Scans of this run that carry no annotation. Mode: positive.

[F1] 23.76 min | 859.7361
MZ: 184.0433; 385.3126; 386.3502; 413.4861; 474.3817; 475.4117; 513.1296; 521.4313; 585.5547; 599.4988; 600.6620; 618.8364; 621.5143; 676.7401; 718.8177; 799.9309; 800.7044; 801.6644; 816.8360; 823.8572; 824.7711; 827.8564; 829.6359; 830.4802; 840.5870; 841.7311; 842.5635; 850.3683
rel_int: 24; 20; 13; 9; 99; 100; 3; 4; 4; 4; 5; 4; 13; 6; 4; 10; 14; 4; 3; 10; 9; 3; 16; 15; 9; 88; 14; 6

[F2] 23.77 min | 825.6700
MZ: 146.9819; 640.6010; 641.6047; 642.6072; 765.5971; 766.5989; 825.6749
rel_int: 7; 9; 34; 73; 32; 100; 24

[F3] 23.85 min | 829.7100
MZ: 184.0754; 185.0583; 186.1269; 618.7122; 619.5886; 769.8462; 770.7868; 799.2046; 799.9745; 811.0176; 811.9286; 820.9369
rel_int: 100; 11; 3; 3; 3; 2; 2; 3; 4; 3; 14; 2

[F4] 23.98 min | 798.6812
MZ: 124.9999; 184.0737; 185.0773; 252.2694; 264.2689; 278.2852; 282.2796; 614.6272
rel_int: 4; 100; 5; 3; 23; 5; 3; 3

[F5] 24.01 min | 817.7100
MZ: 184.0647; 185.0711; 186.1198; 671.8040; 692.7803; 693.7331; 798.7534; 799.8647
rel_int: 100; 27; 7; 4; 3; 11; 5; 28

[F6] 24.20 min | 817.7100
MZ: 184.0860; 185.0512; 186.1258; 798.8993; 799.7401
rel_int: 100; 22; 9; 3; 26

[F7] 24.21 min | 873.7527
MZ: 184.1061; 313.2938; 486.3762; 573.6290; 589.4710; 599.4716; 617.6384; 632.9062; 635.5217; 665.0551; 690.5718; 701.4993; 738.7120; 749.9384; 750.6286; 778.8737; 793.9764; 799.8314; 814.7476; 815.9555; 827.7618; 837.8626; 838.9147; 851.8803; 855.2681; 855.9441; 856.8658; 859.6547
rel_int: 11; 8; 10; 8; 23; 14; 12; 10; 42; 13; 62; 9; 9; 10; 8; 9; 10; 10; 56; 46; 11; 46; 19; 9; 16; 100; 41; 8

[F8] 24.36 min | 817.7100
MZ: 184.0897; 185.0638; 186.0702; 693.7089; 799.1396; 799.8130
rel_int: 100; 26; 10; 3; 5; 28

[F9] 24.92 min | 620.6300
MZ: 238.2538; 250.2537; 251.2569; 252.2699; 253.2726; 254.2756; 264.2691; 265.2722; 266.2774; 268.2639; 269.2669; 282.2797; 283.2830; 284.2860; 354.3740; 355.3771; 601.6122; 602.6234; 620.6296
rel_int: 2; 17; 17; 14; 13; 2; 100; 100; 13; 4; 3; 24; 25; 3; 8; 4; 6; 10; 3

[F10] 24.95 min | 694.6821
MZ: 309.2956; 310.3292; 311.2780; 339.3405; 385.3719; 437.4610; 438.3887; 610.1705; 618.7274; 634.4007; 635.3825; 636.6868; 650.5902; 658.5424; 659.6091; 676.0563; 676.7142; 677.5660
rel_int: 26; 4; 36; 6; 6; 2; 3; 2; 14; 4; 3; 26; 2; 7; 3; 10; 100; 22

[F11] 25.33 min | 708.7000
MZ: 339.2977; 398.8724; 450.4600; 478.2252; 503.3500; 508.5703; 523.5641; 578.4446; 581.4691; 621.5511; 623.0866; 632.7490; 634.4822; 646.4412; 648.6072; 650.7298; 654.6125; 662.2869; 663.6147; 664.6193; 665.5752; 672.8124; 673.6702; 681.7935; 689.9395; 690.7932; 691.6221; 699.2878
rel_int: 5; 4; 5; 5; 4; 4; 9; 4; 4; 4; 6; 100; 5; 4; 6; 97; 4; 5; 15; 5; 4; 4; 7; 4; 8; 72; 24; 5

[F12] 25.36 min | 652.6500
MZ: 133.0860; 266.2849; 280.2998; 282.3167; 283.2641; 284.2959; 297.2791; 298.3105; 311.2945; 316.3207; 354.3734; 368.3886; 616.6399; 634.6496
rel_int: 2; 3; 14; 2; 4; 5; 15; 27; 15; 6; 13; 2; 6; 100

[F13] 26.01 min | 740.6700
MZ: 439.5055; 440.4393; 441.4186; 465.4757; 466.4601; 467.4669; 468.4404; 469.4575; 493.4897; 494.5234; 495.4996; 496.4976; 497.4484; 521.5366; 522.5358; 523.5075; 549.6339; 550.5914; 551.5696; 579.6063; 704.7451; 722.8037; 723.7365
rel_int: 9; 22; 17; 3; 8; 10; 6; 5; 4; 8; 12; 3; 3; 3; 9; 13; 2; 8; 10; 5; 11; 100; 9

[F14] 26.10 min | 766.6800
MZ: 465.4926; 466.4383; 467.4532; 468.4615; 469.4453; 491.4008; 492.4684; 493.4235; 494.4401; 495.5771; 519.5611; 520.5961; 521.4960; 522.5179; 523.5623; 547.5956; 548.5341; 549.5054; 550.5055; 551.5071; 575.5083; 576.5742; 577.5456; 579.6451; 605.6904; 731.7682; 748.7501; 749.7077
rel_int: 13; 32; 58; 100; 81; 17; 47; 46; 15; 10; 9; 25; 28; 7; 5; 6; 23; 32; 5; 7; 8; 31; 58; 8; 9; 4; 13; 40

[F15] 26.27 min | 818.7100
MZ: 517.4781; 518.5246; 519.5328; 520.5526; 521.5446; 522.5580; 523.5484; 544.5544; 545.5627; 546.5242; 547.5468; 562.6951; 571.5372; 572.5396; 573.5737; 574.5770; 575.5972; 599.6540; 600.6091; 601.6235; 602.6675; 603.6595; 783.8274; 801.0818; 801.8536
rel_int: 3; 9; 13; 10; 18; 22; 22; 5; 9; 8; 9; 2; 2; 7; 11; 5; 7; 3; 13; 21; 3; 3; 19; 14; 100

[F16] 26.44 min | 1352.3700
MZ: 281.0564; 282.0535; 283.0975; 324.9631; 326.0955; 327.0212; 328.0103; 340.9995; 341.9679; 343.0509; 355.0566; 356.0639; 357.0755; 359.0738; 360.0500; 361.0164; 369.1980; 415.0240; 429.0698; 430.0758; 431.0504; 503.0761; 504.2181; 505.1110; 578.2526; 1318.8229; 1334.0410; 1335.4628
rel_int: 20; 5; 4; 20; 6; 7; 3; 34; 15; 9; 90; 30; 25; 9; 3; 4; 7; 10; 100; 40; 30; 38; 20; 14; 4; 10; 8; 9

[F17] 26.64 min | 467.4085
MZ: 109.0857; 111.1220; 123.1177; 125.1430; 127.1592; 137.1018; 151.1429; 155.1656; 165.1758; 183.1802; 197.2093; 211.1977; 221.2809; 239.2259; 267.3255; 435.3778; 448.7152; 449.4526; 450.4832
rel_int: 42; 13; 33; 6; 3; 28; 11; 98; 11; 59; 6; 73; 12; 100; 4; 3; 3; 11; 6

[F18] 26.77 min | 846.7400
MZ: 545.5671; 546.5380; 547.5167; 548.5541; 549.5171; 550.6690; 551.5559; 573.5394; 574.5737; 575.5365; 590.7244; 599.5547; 600.5713; 601.5865; 602.5534; 603.5850; 811.7538; 828.8612; 829.7862
rel_int: 3; 6; 15; 31; 30; 4; 4; 6; 17; 20; 2; 4; 16; 23; 4; 4; 10; 11; 100

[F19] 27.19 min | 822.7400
MZ: 521.5915; 522.5814; 523.5481; 524.5410; 525.5605; 547.6111; 548.6013; 549.5919; 550.6019; 551.5828; 575.6198; 576.6012; 577.6031; 578.6186; 579.6163; 603.6528; 604.6539; 605.6644; 787.9202; 804.9903; 805.8660
rel_int: 34; 99; 100; 16; 12; 13; 44; 62; 48; 55; 9; 37; 52; 17; 20; 4; 16; 24; 3; 4; 43

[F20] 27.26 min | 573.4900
MZ: 121.0903; 123.1501; 133.0435; 135.1120; 137.1073; 147.1865; 149.1689; 161.1506; 163.1430; 175.2009; 177.1838; 189.1427; 219.2081; 235.2298; 237.2237; 245.2421; 263.2470; 293.2674; 301.2557; 311.2702; 317.2939; 319.3075; 335.3152; 337.2765; 481.5264; 499.5139; 517.5187; 555.5295
rel_int: 10; 7; 6; 20; 7; 8; 19; 9; 14; 10; 9; 7; 13; 7; 50; 27; 67; 10; 11; 45; 8; 100; 9; 21; 16; 43; 56; 14

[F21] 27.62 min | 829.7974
MZ: 100.0177; 123.1489; 144.1812; 217.2508; 265.0094; 342.0359; 412.8863; 523.4730; 570.5452; 593.2245
rel_int: 22; 21; 19; 23; 21; 22; 21; 49; 100; 22

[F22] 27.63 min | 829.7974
MZ: 523.6193; 524.5392; 570.1548; 570.7702; 571.5098; 812.8903; 813.8757
rel_int: 40; 28; 8; 100; 86; 5; 5

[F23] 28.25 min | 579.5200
MZ: 121.1489; 123.1332; 125.1524; 135.1553; 136.1339; 137.1525; 138.1703; 149.1510; 150.1550; 151.1893; 152.1895; 153.1587; 163.1814; 165.1803; 221.2611; 239.2803; 240.2589; 247.2607; 248.2588; 265.2626; 266.2318; 267.2114; 313.3000; 314.3086; 321.3098; 322.2928; 504.5096; 505.6001
rel_int: 6; 9; 4; 15; 6; 11; 4; 12; 5; 9; 5; 3; 5; 10; 5; 52; 38; 25; 24; 100; 96; 12; 14; 18; 14; 17; 19; 4

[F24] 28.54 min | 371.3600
MZ: 135.1176; 136.1297; 147.1314; 148.1300; 149.1492; 161.1667; 162.1576; 176.1670; 189.1655; 190.1925; 203.1735; 206.2426; 215.2202; 216.1819; 220.2154; 230.2246; 234.2587; 243.2521; 244.2396; 245.2328; 248.2599; 257.2942; 258.2263; 259.2943; 260.2608; 274.2841; 288.3019; 314.3192
rel_int: 33; 23; 35; 27; 32; 38; 35; 29; 27; 29; 25; 25; 36; 42; 23; 35; 38; 41; 100; 23; 22; 28; 68; 36; 62; 49; 51; 28

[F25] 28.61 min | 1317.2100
MZ: 500.6062; 560.6029; 659.6163; 669.4866; 699.2087; 703.3772; 946.2882; 947.8363; 949.8330; 999.1666; 1032.8024; 1106.7705; 1128.6980; 1184.2255; 1185.6041; 1227.3589; 1243.8419; 1260.2847; 1263.2479; 1268.1223; 1269.0327; 1272.5023; 1282.1958; 1298.0510; 1299.2633; 1300.2538; 1317.2097
rel_int: 2; 4; 4; 2; 2; 2; 7; 6; 2; 2; 2; 9; 4; 4; 11; 10; 3; 6; 12; 9; 3; 14; 4; 17; 59; 35; 100

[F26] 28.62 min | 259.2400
MZ: 81.1042; 93.0860; 95.0926; 105.1115; 107.1045; 109.1256; 119.0941; 121.0810; 123.1627; 133.0846; 135.1033; 136.1321; 147.1020; 149.1773; 151.1137; 161.1317; 162.1301; 163.1623; 175.1533; 177.1740; 179.2269; 189.1643; 203.1962; 217.1922; 231.2107
rel_int: 8; 4; 16; 6; 11; 17; 16; 14; 11; 46; 17; 3; 89; 25; 9; 32; 5; 30; 44; 20; 3; 40; 100; 16; 17

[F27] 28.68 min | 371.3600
MZ: 135.0948; 136.0661; 147.1099; 148.1243; 149.1563; 150.1435; 161.1825; 162.1356; 175.1820; 176.2022; 189.1702; 190.1758; 203.1674; 204.1894; 205.2529; 215.1508; 216.1685; 230.2085; 234.2590; 243.2440; 244.2357; 245.2185; 248.3080; 258.2552; 259.2589; 260.2542; 274.2830; 288.2700
rel_int: 31; 27; 32; 35; 29; 25; 39; 40; 24; 31; 24; 30; 26; 40; 26; 28; 51; 32; 32; 40; 100; 41; 22; 58; 35; 59; 43; 46

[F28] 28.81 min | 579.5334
MZ: 121.1095; 123.1195; 125.0935; 135.0851; 137.0927; 139.1692; 149.1153; 151.1454; 165.1490; 179.1239; 193.2137; 221.1940; 239.2005; 240.2013; 247.2586; 248.2523; 249.2452; 265.2485; 266.2473; 267.2585; 297.2714; 313.1926; 314.2278; 321.3502; 322.3218; 323.2946; 504.5229; 579.5391
rel_int: 1; 5; 2; 2; 7; 1; 1; 4; 4; 1; 1; 4; 35; 6; 3; 3; 6; 13; 13; 22; 1; 2; 2; 1; 2; 2; 2; 100

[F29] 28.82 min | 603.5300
MZ: 135.0734; 149.1214; 151.1245; 163.1749; 165.2015; 177.1535; 247.2489; 263.2014; 265.2740; 319.2500; 321.2981; 323.3510; 339.3129; 511.5615; 529.5165; 547.6018
rel_int: 10; 8; 4; 5; 4; 3; 23; 2; 100; 2; 17; 3; 27; 2; 16; 4

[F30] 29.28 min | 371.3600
MZ: 135.1600; 147.1750; 148.1831; 149.1948; 150.1510; 162.1844; 175.2174; 176.2267; 189.2048; 190.2048; 203.2415; 204.2209; 206.2632; 215.2137; 216.2166; 218.2401; 220.2454; 230.2438; 243.2538; 244.2557; 257.3232; 258.2784; 259.3083; 260.2985; 273.3046; 274.3275; 288.3183; 314.3252
rel_int: 30; 35; 25; 36; 21; 36; 26; 25; 27; 32; 33; 35; 25; 30; 52; 20; 24; 36; 53; 100; 26; 69; 32; 70; 20; 56; 58; 28

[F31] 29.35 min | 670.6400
MZ: 283.2798; 284.2546; 285.3442; 303.2361; 311.3621; 312.3567; 313.3351; 334.3181; 369.3482; 370.4289; 371.3905; 397.4879; 449.3807; 473.5146; 532.4409; 541.4448; 583.4673; 588.1948; 610.6668; 611.5438; 612.3204; 626.7574; 634.6843; 635.4786; 643.6451; 652.6288; 653.5308; 659.1505
rel_int: 29; 14; 7; 13; 28; 8; 12; 5; 26; 48; 19; 5; 5; 7; 13; 5; 5; 4; 6; 3; 5; 6; 18; 9; 6; 100; 32; 4

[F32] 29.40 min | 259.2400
MZ: 71.0984; 93.1310; 95.1095; 105.1411; 107.0733; 109.1445; 119.1619; 121.1266; 133.1305; 137.1799; 147.1732; 149.1598; 151.1779; 161.1916; 162.2001; 163.2120; 165.1928; 175.1745; 189.1670; 202.2271; 203.2254; 242.1775
rel_int: 4; 2; 21; 4; 10; 14; 18; 10; 40; 5; 77; 28; 8; 27; 4; 35; 9; 40; 40; 4; 100; 3

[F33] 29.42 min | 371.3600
MZ: 135.1178; 136.1158; 147.1263; 148.1444; 149.1049; 161.1373; 162.1564; 175.1440; 176.1481; 189.1522; 190.1605; 203.2090; 204.1860; 216.2039; 217.1979; 220.2210; 230.1843; 234.2401; 243.1840; 244.2051; 245.2279; 257.2372; 258.2542; 259.2704; 260.2415; 273.3120; 274.2552; 288.2530
rel_int: 37; 34; 38; 33; 33; 45; 47; 32; 37; 31; 40; 31; 47; 45; 27; 29; 40; 37; 55; 100; 40; 30; 75; 44; 65; 27; 63; 54

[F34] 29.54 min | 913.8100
MZ: 599.5967; 600.6237; 601.6335; 602.6252; 605.6414; 606.6558; 607.6784; 608.6508; 627.7587; 628.6564; 629.5679; 630.5399; 631.5206; 655.6331; 656.6289; 657.6223
rel_int: 4; 8; 4; 2; 5; 11; 4; 6; 46; 100; 31; 44; 5; 4; 12; 3

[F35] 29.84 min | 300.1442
MZ: 169.1756; 170.1494; 176.1335; 199.1253; 200.1804; 212.1132; 215.1868; 223.1623; 224.1192; 225.1655; 227.2798; 230.1292; 237.2638; 240.2780; 241.2849; 242.2082; 243.1552; 253.0863; 254.2003; 256.1865; 258.2296; 259.0456; 264.2982; 265.1795; 272.2356; 273.2947; 282.2660; 283.2211
rel_int: 4; 8; 4; 77; 33; 5; 11; 4; 5; 5; 4; 6; 10; 24; 6; 4; 4; 5; 9; 6; 16; 4; 11; 13; 5; 8; 100; 92

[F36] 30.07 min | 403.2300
MZ: 283.2846; 284.2805; 329.1175; 343.2887; 361.1838; 384.3480; 385.2874; 386.2038
rel_int: 100; 20; 22; 2; 3; 5; 8; 2

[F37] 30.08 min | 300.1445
MZ: 101.0853; 143.0431; 156.1650; 167.1211; 179.9437; 196.2229; 199.1093; 200.2058; 215.0860; 222.0329; 226.1141; 237.0883; 240.1212; 241.0558; 242.1879; 243.2623; 244.1909; 253.3082; 254.1767; 255.2252; 256.1751; 258.1464; 259.0380; 264.2472; 265.1732; 272.1198; 282.2416; 283.1564
rel_int: 3; 3; 3; 3; 3; 3; 46; 21; 5; 5; 3; 3; 19; 8; 5; 5; 4; 3; 9; 9; 4; 12; 5; 4; 8; 7; 58; 100

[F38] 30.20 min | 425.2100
MZ: 123.0867; 181.1302; 209.2068; 237.1153; 251.0992; 253.1436; 267.1879; 281.1946; 293.1096; 295.1844; 308.9055; 323.3477; 324.9796; 337.3100; 343.1991; 351.2453; 363.2622; 365.2018; 366.1721; 367.2049; 369.1516; 379.3465; 381.1518; 383.2821; 389.2548; 406.3415; 407.3052; 408.3212
rel_int: 4; 5; 5; 5; 6; 5; 5; 7; 7; 10; 5; 5; 5; 6; 4; 7; 5; 100; 5; 12; 6; 8; 4; 5; 8; 12; 65; 27

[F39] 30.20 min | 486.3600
MZ: 92.0954; 95.9352; 103.9988; 106.0500; 132.0240; 138.9170; 165.9458; 215.0020; 279.8595; 283.2613; 312.9819; 343.1293; 343.2249; 393.1573; 398.1860; 401.2650
rel_int: 55; 62; 61; 73; 64; 63; 81; 61; 52; 94; 69; 100; 85; 63; 75; 82

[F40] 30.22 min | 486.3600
MZ: 198.0819; 283.2988; 298.2404; 311.3191; 324.2368; 329.3044; 355.8832; 394.4748; 397.4708; 399.2483; 401.2155; 404.1573; 409.3254; 412.3589; 425.3381; 426.3462; 427.4948; 428.3940; 441.3731; 442.4407; 449.7246; 450.5038; 451.2450; 468.4215; 469.3977; 477.3181
rel_int: 2; 6; 3; 3; 2; 4; 3; 2; 3; 100; 16; 2; 3; 2; 4; 12; 4; 10; 3; 3; 2; 4; 8; 40; 50; 4

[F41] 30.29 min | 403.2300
MZ: 283.2726; 284.2502; 329.0902; 361.2502; 384.3090; 385.2407; 386.2520
rel_int: 100; 22; 21; 3; 4; 8; 2

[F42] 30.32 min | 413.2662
MZ: 171.0460; 188.9609; 213.1106; 239.1227; 283.2844; 301.1602; 313.0973; 325.2783; 353.2965; 377.1149; 394.2614; 395.2762
rel_int: 5; 4; 2; 2; 2; 100; 20; 2; 4; 2; 3; 10

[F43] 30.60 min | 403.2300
MZ: 273.1870; 283.2536; 284.2301; 329.0923; 343.1731; 361.2584; 384.2582; 385.2974; 386.2254
rel_int: 2; 100; 20; 26; 3; 3; 5; 10; 3

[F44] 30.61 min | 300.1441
MZ: 82.9771; 143.0844; 155.1529; 177.2077; 199.0732; 200.1757; 211.0633; 212.2520; 215.0193; 225.1987; 237.1028; 239.3042; 240.1466; 241.2385; 242.1735; 243.0751; 244.1245; 253.2292; 254.2614; 255.1134; 258.0741; 259.1401; 263.2693; 264.0966; 265.1665; 272.3024; 282.2535; 283.1975
rel_int: 6; 7; 4; 4; 58; 22; 5; 4; 5; 8; 5; 12; 15; 6; 3; 4; 8; 4; 8; 4; 11; 4; 5; 9; 9; 5; 73; 100

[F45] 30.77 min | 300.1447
MZ: 127.0980; 142.1233; 179.1877; 186.1286; 199.0681; 200.0527; 212.0782; 214.2577; 215.1237; 216.2162; 223.1735; 225.2271; 226.1950; 237.1571; 238.2020; 239.2784; 240.1316; 241.0875; 242.0865; 243.1664; 244.1740; 253.1705; 254.2548; 264.1652; 265.1726; 272.1694; 282.2730; 283.1665
rel_int: 4; 4; 4; 3; 46; 29; 4; 6; 5; 3; 4; 6; 5; 7; 5; 6; 24; 6; 5; 8; 5; 3; 11; 4; 6; 5; 81; 100

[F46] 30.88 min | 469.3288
MZ: 156.9496; 209.1297; 213.0876; 223.1227; 225.0794; 251.1718; 267.2328; 281.1690; 283.2020; 297.2520; 309.2257; 329.1912; 339.0977; 353.1252; 355.1429; 379.2805; 381.2166; 387.2549; 395.2541; 409.2140; 411.2003; 423.2637; 425.2430; 427.3011; 433.2536; 450.3565; 451.3201; 452.3460
rel_int: 4; 3; 8; 4; 6; 3; 5; 5; 5; 4; 4; 37; 15; 4; 4; 4; 7; 4; 4; 31; 8; 5; 5; 8; 5; 14; 100; 52

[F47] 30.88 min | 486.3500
MZ: 93.9462; 110.0250; 123.0410; 170.0675; 177.8510; 188.7943; 191.0352; 216.8461; 265.1433; 283.2632; 301.1229; 329.1726; 343.1284; 345.1799; 351.8268; 401.2670; 412.2013; 461.7979; 469.2507; 469.2739
rel_int: 51; 43; 55; 51; 52; 50; 57; 47; 65; 100; 53; 86; 61; 58; 46; 48; 54; 57; 44; 44

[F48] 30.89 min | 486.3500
MZ: 255.2044; 267.1248; 269.2643; 311.1176; 343.3124; 351.2392; 354.2523; 367.3022; 399.2616; 400.4740; 401.1346; 404.2372; 409.3316; 410.1899; 423.2141; 425.5104; 426.3504; 427.1759; 428.2957; 440.3077; 441.3679; 442.1376; 449.9501; 451.3206; 467.3464; 468.3336; 469.2925; 477.4986
rel_int: 4; 3; 3; 5; 3; 3; 4; 5; 100; 4; 19; 3; 5; 6; 5; 3; 13; 5; 9; 4; 5; 6; 6; 8; 12; 47; 47; 6

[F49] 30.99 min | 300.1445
MZ: 98.9085; 123.1057; 128.0924; 164.9402; 167.1290; 169.1669; 199.0417; 200.0504; 211.2536; 215.2265; 225.2229; 237.1391; 240.1945; 241.1426; 242.1911; 243.1531; 244.1831; 253.2263; 254.1637; 255.2156; 256.2809; 258.3124; 259.0633; 264.2153; 265.1085; 268.1928; 282.2183; 283.2420
rel_int: 3; 4; 4; 3; 3; 4; 55; 34; 4; 3; 4; 3; 17; 4; 9; 7; 4; 4; 12; 7; 4; 5; 9; 8; 5; 3; 68; 100

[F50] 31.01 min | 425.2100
MZ: 123.0392; 181.1470; 225.1568; 237.1379; 239.2099; 265.1483; 267.2379; 281.2093; 293.1621; 295.0769; 309.2915; 311.1242; 323.2101; 337.1973; 339.1757; 343.2042; 351.2775; 364.3562; 365.2010; 367.2764; 369.2084; 379.2494; 381.2095; 383.2375; 389.3308; 406.3320; 407.2955; 408.3322
rel_int: 7; 5; 5; 8; 4; 5; 7; 5; 4; 14; 7; 6; 4; 9; 5; 6; 7; 5; 100; 11; 7; 6; 5; 4; 7; 15; 68; 24

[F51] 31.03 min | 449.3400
MZ: 133.0913; 239.1010; 289.2622; 290.2448; 291.2459; 299.3193; 307.2191; 309.2689; 317.3003; 319.3425; 335.1491; 336.1226; 361.3121; 364.0533; 367.2259; 369.3818; 387.3998; 389.1747; 391.1479; 403.4359; 405.2186; 407.3055; 413.2483; 414.4050; 430.4268; 431.3206; 432.1902; 440.1206
rel_int: 6; 14; 10; 15; 20; 7; 6; 10; 6; 5; 38; 6; 13; 6; 9; 13; 6; 33; 24; 9; 17; 11; 19; 7; 16; 100; 22; 6

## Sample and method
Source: Homo sapiens
Acquired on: LTQ Velos ETD
Method: LC-MS/MS lipidomics positive mode
Material: blood plasma
Clinical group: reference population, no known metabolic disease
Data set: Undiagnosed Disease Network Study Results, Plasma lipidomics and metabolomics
